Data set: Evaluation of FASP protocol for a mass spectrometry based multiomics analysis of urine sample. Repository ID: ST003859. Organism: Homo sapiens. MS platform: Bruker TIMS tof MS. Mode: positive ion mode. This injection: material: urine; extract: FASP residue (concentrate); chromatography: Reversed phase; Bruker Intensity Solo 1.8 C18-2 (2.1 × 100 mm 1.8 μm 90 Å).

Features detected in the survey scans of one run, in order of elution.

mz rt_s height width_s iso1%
320.186 622 2.7e3 12 -
357.275 623 9.4e3 10 29
453.169 623 8.3e3 13 28
519.215 623 7.0e3 9 -
165.089 623 5.9e3 9 -
340.113 623 4.0e3 9 23
226.178 623 3.0e3 8 -
437.211 624 2.4e3 11 -
200.235 625 4.0e3 5 -
459.270 625 3.4e3 10 30
288.251 626 7.1e3 5 23
301.250 626 6.7e3 10 -
573.333 626 6.0e3 5 -
451.265 626 5.0e3 5 -
629.383 626 2.9e3 5 45
495.291 626 2.6e3 6 30
626.348 626 1.1e4 5 34
439.190 626 4.0e3 17 28
496.249 627 2.8e3 5 -
269.209 627 2.5e3 9 -
260.256 628 7.7e3 4 19
487.226 628 3.8e3 5 -
410.287 628 2.3e3 8 -
81.069 629 8.5e3 6 -
57.070 629 7.7e3 3 -
55.054 629 7.5e3 2 -
283.240 629 7.3e3 5 -
359.253 629 7.2e3 3 -
67.054 629 6.1e3 3 -
161.131 629 5.2e3 2 -
43.054 629 5.1e3 3 -
69.069 629 5.0e3 2 -
195.136 629 4.4e3 2 -
414.296 629 4.4e3 4 -
71.085 629 4.2e3 3 -
147.115 629 3.8e3 3 -
79.053 629 3.1e3 2 -
83.085 629 3.0e3 3 -
149.131 629 3.0e3 2 -
93.069 629 2.8e3 2 -
318.203 629 2.8e3 2 -
95.085 629 2.7e3 3 -
432.307 629 2.7e3 4 -
135.115 629 2.7e3 4 -
41.038 629 2.4e3 5 -
55.017 629 2.3e3 4 -
121.100 629 2.3e3 6 -
201.162 629 2.3e3 10 -
133.100 629 2.2e3 3 -
62.060 629 2.2e3 3 -
343.196 630 2.9e3 5 -
433.254 630 4.7e3 10 -
353.227 630 4.4e3 9 27
258.277 630 3.7e3 5 -
355.206 630 3.3e3 9 26
307.113 630 3.1e3 5 17
413.176 630 2.6e3 12 25
321.213 630 2.5e3 7 22
477.280 631 9.3e3 4 35
175.146 631 2.4e3 11 -
466.312 631 2.2e3 5 -
1047.577 631 2.1e3 9 67
369.149 632 3.2e3 10 22
430.291 632 2.7e3 10 -
416.200 633 4.0e3 8 31
323.180 633 3.5e3 11 -
297.127 633 2.1e3 10 -
253.139 633 7.9e3 10 16
376.208 633 3.7e3 8 -
315.131 633 2.5e3 9 -
405.260 634 4.2e3 9 -
368.185 634 9.4e3 7 25
267.120 634 8.4e3 10 -
344.186 634 3.0e3 9 37
251.161 634 2.1e3 6 -
386.196 635 7.6e3 6 31
224.126 635 2.9e3 8 -
246.108 635 2.5e3 8 -
485.231 635 2.5e3 8 -
272.256 636 8.9e3 6 25
368.276 636 5.2e3 5 24
238.178 636 4.3e3 10 -
299.194 637 4.9e3 9 -
299.107 637 2.4e3 8 -
436.190 637 2.1e3 10 -
135.012 637 2.5e3 10 -
476.187 638 4.9e3 10 37
466.193 638 2.8e3 8 -
485.264 638 3.1e3 6 35
441.205 639 4.3e3 11 22
244.261 640 5.9e3 5 17
462.192 640 5.5e3 11 -
344.276 640 3.7e3 5 21
299.125 640 2.1e3 8 -
281.170 641 8.1e3 8 -
321.175 642 3.8e3 8 -
214.014 642 7.3e3 10 -
506.232 642 2.2e3 6 31
165.976 643 3.6e3 9 17
65.038 643 2.6e3 9 -
68.979 643 2.5e3 10 -
933.399 644 6.7e3 10 53
735.388 644 6.2e3 11 53
445.166 645 4.4e3 7 -
153.053 645 3.5e3 7 -
304.282 645 5.4e3 5 22
369.148 645 5.4e3 6 -
339.228 645 3.9e3 4 33
717.377 645 2.6e3 7 56
426.296 645 2.2e3 5 34
332.277 646 3.8e3 5 -
483.121 646 2.3e3 11 33
911.307 646 2.7e3 6 51
268.261 647 6.2e3 8 -
490.203 647 2.4e3 9 32
221.072 648 2.8e3 10 -
215.177 649 7.8e3 10 22
199.146 649 4.1e3 11 18
467.259 650 1.1e4 5 30
311.144 650 4.0e3 6 16
523.283 650 3.0e3 10 38
215.162 650 3.0e3 4 -
915.502 650 3.0e3 4 55
505.214 650 2.4e3 12 -
61.039 651 4.6e3 13 -
898.494 652 5.9e3 5 33
291.118 652 2.1e3 5 -
313.209 655 5.7e3 9 -
335.191 655 3.2e3 10 20
413.174 657 6.4e3 11 21
897.490 658 1.1e4 3 -
740.474 658 1.1e4 3 25
409.145 658 1.0e4 9 20
993.543 658 4.4e3 3 74
431.263 658 2.6e3 2 -
950.538 658 5.6e3 4 52
269.187 658 2.5e3 12 -
479.220 660 2.6e3 9 -
335.255 661 2.2e3 11 -
357.221 665 2.7e3 9 25
346.328 666 3.3e3 4 -
533.267 667 6.6e3 5 34
475.264 667 4.0e3 10 41
493.274 667 2.6e3 3 31
571.317 667 2.5e3 5 39
317.244 668 9.0e3 10 24
281.224 668 2.8e3 5 26
302.172 668 2.8e3 10 -
325.159 671 7.5e3 7 -
343.291 671 2.6e3 3 21
331.112 672 7.9e3 7 18
299.197 672 5.2e3 5 -
515.220 672 2.3e3 6 32
244.225 672 2.2e3 7 -
513.262 673 6.0e3 5 -
279.229 673 3.6e3 5 30
473.270 673 3.1e3 6 -
455.260 673 2.6e3 11 -
285.255 674 1.1e4 6 -
288.157 674 3.8e3 10 27
310.137 674 2.9e3 11 -
297.182 674 3.4e3 5 20
257.224 674 2.2e3 6 -
519.288 675 2.9e3 11 -
443.221 676 3.0e3 5 25
328.139 677 2.7e3 10 -
437.211 678 5.0e3 11 -
415.300 678 3.9e3 10 -
472.298 678 3.9e3 5 37
315.250 679 3.5e3 4 26
203.178 679 2.4e3 12 -
221.188 679 2.3e3 4 -
455.221 679 2.2e3 11 37
286.258 680 2.6e3 3 20
430.291 681 2.7e3 10 -
320.227 682 3.4e3 5 -
316.318 682 4.6e3 5 32
237.144 684 4.1e3 11 18
917.577 686 2.2e3 4 -
228.194 687 2.1e3 9 -
250.175 689 1.1e4 14 -
517.236 690 4.1e3 5 37
301.213 690 2.2e3 5 -
282.277 691 2.9e3 7 30
181.084 691 2.3e3 10 22
316.318 692 8.0e3 6 -
449.249 694 2.3e3 8 -
432.255 698 2.7e3 5 29
397.218 699 3.6e3 6 -
304.297 699 9.2e3 6 25
489.241 701 3.0e3 6 32
223.062 701 2.6e3 10 -
302.266 702 4.3e3 9 -
57.069 702 8.3e3 2 -
45.033 702 7.0e3 2 -
55.054 702 5.0e3 4 -
69.069 702 4.8e3 2 -
81.069 702 4.2e3 2 -
255.208 702 4.1e3 6 21
71.085 702 3.3e3 2 -
43.054 702 3.0e3 4 -
67.054 702 2.9e3 4 -
207.030 702 2.5e3 10 -
147.116 702 2.4e3 4 -
412.317 705 2.6e3 5 27
203.177 706 8.4e3 6 -
432.255 707 2.6e3 5 -
273.219 708 4.6e3 3 26
419.200 710 2.9e3 8 -
374.359 710 2.5e3 5 23
515.278 712 2.3e3 6 -
330.334 721 5.2e3 6 26
319.188 724 3.0e3 10 24
430.291 733 2.3e3 18 -
277.139 735 2.2e3 10 -
237.146 736 9.4e3 10 -
387.177 736 9.3e3 10 28
795.327 736 4.4e3 8 48
334.232 736 2.3e3 11 24
463.228 737 6.5e3 6 24
595.343 737 4.7e3 11 -
531.215 737 2.7e3 5 -
619.341 738 2.3e3 10 51
161.095 742 2.7e3 10 -
277.177 743 3.7e3 10 -
317.169 744 3.4e3 10 26
593.328 744 2.1e3 11 54
531.215 747 2.2e3 6 42
368.113 749 2.3e3 20 30
514.354 749 2.1e3 10 -
291.118 750 1.1e4 11 -
563.335 753 2.3e3 10 43
475.283 753 4.1e3 10 31
519.310 753 3.9e3 9 38
470.328 754 2.2e3 9 -
431.258 754 3.7e3 9 26
245.076 756 3.3e3 11 -
284.328 756 2.4e3 7 25
332.328 757 2.9e3 6 28
338.264 761 8.5e3 10 19
227.102 770 6.0e3 11 21
187.110 774 2.2e3 11 -
336.248 776 2.3e3 8 -
435.195 777 6.1e3 7 30
338.264 777 4.7e3 10 22
375.210 781 3.5e3 10 -
376.079 786 5.0e3 23 -
296.123 787 2.6e3 23 -
485.343 787 2.1e3 235 -
274.141 788 2.5e3 12 26
437.189 796 1.1e4 10 31
453.163 796 5.3e3 10 27
415.207 796 2.9e3 10 26
194.116 799 2.9e3 11 21
310.232 804 6.8e3 5 22
288.251 804 3.4e3 10 27
397.291 804 2.2e3 10 -
239.159 806 2.5e3 11 -
441.317 809 2.6e3 216 -
221.149 812 2.7e3 11 -
269.076 815 2.6e3 10 15
318.237 819 5.9e3 5 22
337.270 819 2.4e3 18 -
219.172 819 2.1e3 11 -
239.159 820 2.5e3 4 -
524.270 821 2.2e3 4 -
417.236 826 3.6e3 147 -
393.237 836 2.1e3 23 -
316.222 841 3.5e3 9 32
414.296 842 3.8e3 23 31
457.228 844 2.7e3 152 -
320.253 846 5.1e3 11 34
316.222 857 3.5e3 10 -
320.253 862 7.3e3 14 25
454.289 864 3.5e3 7 34
376.079 865 4.8e3 22 24
296.123 866 2.4e3 15 -
200.199 867 6.0e3 11 20
398.061 867 2.4e3 18 27
496.335 877 8.3e3 6 32
790.552 877 2.5e3 134 60
480.304 881 3.4e3 7 32
467.034 882 3.8e3 27 30
343.283 882 3.2e3 65 -
299.159 883 3.8e3 10 -
331.221 883 2.9e3 110 -
289.151 887 4.8e3 11 13
318.237 896 9.4e3 10 -
438.294 896 3.0e3 7 29
703.568 900 1.0e4 216 -
204.136 900 4.7e3 11 24
235.167 906 3.0e3 10 23
413.133 908 4.3e3 28 -
258.240 914 6.1e3 17 -
57.070 915 2.3e3 4 -
280.222 916 6.1e3 15 -
315.133 918 4.6e3 10 17
221.115 918 5.5e3 10 -
385.329 920 4.8e3 126 56
704.571 921 4.9e3 197 -
277.177 927 3.1e3 11 -
281.170 929 3.9e3 12 -
405.257 929 3.8e3 10 27
361.232 930 5.3e3 12 25
775.560 930 5.2e3 92 -
478.325 933 2.2e3 104 -
797.542 934 3.2e3 100 -
774.557 935 1.0e4 99 -
398.337 938 7.0e3 200 -
796.538 940 5.8e3 104 -
411.090 944 2.1e3 10 -
814.680 956 1.1e4 204 -
799.662 959 3.1e3 172 -
398.838 965 4.1e3 166 -
815.687 966 4.8e3 181 -
705.582 966 3.7e3 182 -
369.348 970 3.5e3 156 -
788.665 974 6.1e3 200 -
482.320 974 3.6e3 9 -
228.230 978 3.1e3 6 -
592.465 982 3.6e3 85 42
800.572 982 3.5e3 109 -
729.584 982 5.2e3 198 -
812.664 983 2.7e3 78 -
507.325 983 2.5e3 15 44
811.660 986 3.8e3 159 -
787.661 989 1.1e4 221 -
730.587 991 2.7e3 182 -
524.367 992 2.3e3 8 40
706.532 997 2.4e3 128 -
731.599 998 4.1e3 113 -
785.646 999 3.0e3 172 -
425.211 1007 3.2e3 9 29
467.034 1008 2.9e3 40 -
773.546 1011 2.7e3 36 -
801.675 1012 2.2e3 127 -
787.597 1015 6.8e3 157 -
772.542 1015 4.3e3 96 -
798.556 1017 4.7e3 73 -
359.122 1018 3.2e3 11 25
799.560 1019 2.4e3 40 -
818.584 1020 2.7e3 72 -
794.524 1021 4.5e3 96 -
821.541 1021 2.3e3 78 -
734.558 1023 2.9e3 113 41
517.367 1024 2.9e3 14 30
813.612 1026 2.8e3 116 -
280.261 1027 7.1e3 9 22
733.551 1027 7.0e3 99 -
263.235 1027 2.3e3 10 23
473.341 1027 6.1e3 12 -
788.606 1027 4.6e3 151 -
494.562 1027 2.7e3 11 -
386.293 1027 2.6e3 10 -
485.108 1028 3.8e3 9 -
846.629 1028 2.3e3 18 62
762.585 1030 4.3e3 123 -
429.315 1030 7.8e3 12 31
385.289 1032 1.1e4 11 -
341.263 1035 1.2e4 12 24
822.553 1036 3.4e3 95 -
297.237 1036 4.3e3 13 -
840.565 1037 2.6e3 68 -
796.522 1042 2.7e3 48 -
850.546 1045 2.3e3 68 -
619.434 1045 3.3e3 19 -
824.569 1047 2.8e3 81 -
575.408 1049 5.8e3 18 38
638.603 1049 2.9e3 11 -
766.566 1049 2.7e3 65 -
570.453 1049 2.2e3 12 -
417.037 1053 3.3e3 10 -
526.427 1053 3.3e3 15 -
717.584 1053 2.3e3 86 -
531.383 1054 7.8e3 19 34
424.394 1054 6.8e3 2 31
832.575 1054 6.5e3 51 -
812.608 1054 5.6e3 148 -
809.644 1054 5.6e3 85 45
830.560 1054 4.6e3 68 51
57.070 1054 4.6e3 2 -
834.590 1054 4.6e3 65 56
811.596 1054 4.5e3 118 -
820.538 1054 4.2e3 70 -
848.532 1054 3.6e3 94 57
264.267 1054 3.4e3 4 -
872.531 1054 3.4e3 54 -
795.528 1054 3.1e3 63 -
725.550 1054 2.9e3 203 -
751.566 1054 2.8e3 37 45
133.085 1054 2.3e3 3 -
768.581 1054 2.2e3 80 60
753.581 1054 2.2e3 16 42
38.963 1054 2.1e3 2 -
71.085 1054 2.1e3 2 -
823.558 1054 2.1e3 82 -
833.643 1054 2.1e3 32 -
415.039 1055 6.2e3 9 23
795.061 1055 2.2e3 50 65
792.544 1056 3.2e3 56 -
